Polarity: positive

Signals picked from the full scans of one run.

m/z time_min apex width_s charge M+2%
159.947 6.30 6.6e3 5 - -
647.433 6.30 6.6e3 3 - -
760.927 6.30 6.0e3 3 2 -
685.391 6.30 5.6e3 3 1 -
944.524 6.30 4.8e3 4 - -
343.193 6.30 3.6e3 4 - -
502.007 6.31 2.1e4 3 - -
752.937 6.31 1.4e4 3 2 -
482.738 6.31 1.0e4 3 2 -
982.138 6.31 7.6e3 2 - -
792.433 6.31 6.6e3 3 2 -
926.513 6.31 5.1e3 2 1 -
990.119 6.31 5.0e3 2 - -
136.931 6.31 4.6e3 6 - -
982.639 6.31 4.4e3 2 - -
660.491 6.31 4.4e3 2 - -
784.444 6.31 4.0e3 2 2 -
503.287 6.31 2.7e4 3 - -
991.984 6.31 2.4e4 2 - -
297.146 6.31 9.3e3 3 - -
641.365 6.31 6.7e3 3 1 -
291.618 6.31 5.9e3 2 - -
275.634 6.31 5.4e3 3 - -
260.658 6.31 5.3e3 4 - -
753.934 6.31 5.2e3 3 - -
296.061 6.31 4.5e3 2 - -
995.145 6.31 4.0e3 3 2 -
500.982 6.31 4.0e3 1 - -
730.412 6.31 3.9e3 2 - -
200.974 6.31 3.6e3 6 - -
356.529 6.32 3.2e4 3 3 -
267.943 6.32 2.5e4 3 - -
515.545 6.32 2.0e4 2 - -
177.957 6.32 1.6e4 6 - -
258.643 6.32 1.5e4 3 - -
269.163 6.32 1.4e4 3 - -
499.526 6.32 1.2e4 2 - -
374.189 6.32 1.0e4 4 2 -
485.774 6.32 9.7e3 2 - -
534.787 6.32 7.2e3 3 1 -
522.796 6.32 7.0e3 2 1 -
997.669 6.32 6.3e3 3 - -
268.318 6.32 5.9e3 3 - -
148.533 6.32 5.6e3 4 - -
336.220 6.32 5.2e3 3 - -
270.144 6.32 5.1e3 2 - -
557.289 6.32 5.0e3 3 - -
771.964 6.32 4.9e3 2 - -
543.272 6.32 4.5e3 3 - -
143.953 6.32 4.4e3 3 - -
524.297 6.32 2.5e4 2 2 -
754.984 6.32 2.4e4 2 2 -
765.974 6.32 2.1e4 3 2 -
269.647 6.32 1.9e4 3 - -
564.315 6.32 1.7e4 4 1 -
289.177 6.32 1.6e4 4 2 -
525.300 6.32 1.1e4 3 2 -
277.669 6.32 9.5e3 3 - -
603.411 6.32 9.0e3 4 - -
805.454 6.32 8.8e3 2 2 -
351.199 6.32 8.8e3 3 3 -
565.782 6.32 7.7e3 3 - -
527.298 6.32 6.6e3 3 - -
499.812 6.32 6.4e3 3 - -
342.336 6.32 6.4e3 3 - -
521.638 6.32 5.4e3 3 3 -
796.973 6.32 4.7e3 3 - -
298.145 6.32 4.3e3 3 2 -
773.950 6.32 4.3e3 2 2 -
314.028 6.32 4.1e3 3 - -
553.795 6.32 3.8e3 3 - -
597.280 6.33 2.9e4 5 1 -
480.530 6.33 2.4e4 3 - -
775.985 6.33 1.5e4 2 2 -
518.732 6.33 1.0e4 3 - -
797.471 6.33 9.9e3 3 2 -
557.794 6.33 9.4e3 4 2 -
493.791 6.33 9.3e3 4 - -
251.642 6.33 5.8e3 4 - -
140.544 6.33 5.6e3 4 - -
308.295 6.33 5.2e3 4 - -
789.482 6.33 5.2e3 3 2 -
291.622 6.33 4.8e3 1 - -
566.304 6.33 4.1e3 3 - -
290.176 6.33 3.8e3 4 - -
768.501 6.33 3.7e3 2 2 -
260.133 6.33 1.2e4 2 - -
301.635 6.33 1.2e4 5 2 -
318.616 6.33 7.3e3 5 - -
602.275 6.33 5.4e3 5 - -
788.987 6.33 5.3e3 3 2 -
559.384 6.34 1.3e4 4 - -
318.117 6.34 7.5e3 5 - -
586.305 6.34 4.6e3 5 - -
578.798 6.34 3.7e3 4 - -
424.342 6.34 1.6e4 3 1 -
539.309 6.34 4.7e3 2 2 -
576.655 6.34 4.6e3 3 - -
778.981 6.34 4.5e3 2 2 -
618.247 6.34 4.4e3 2 - -
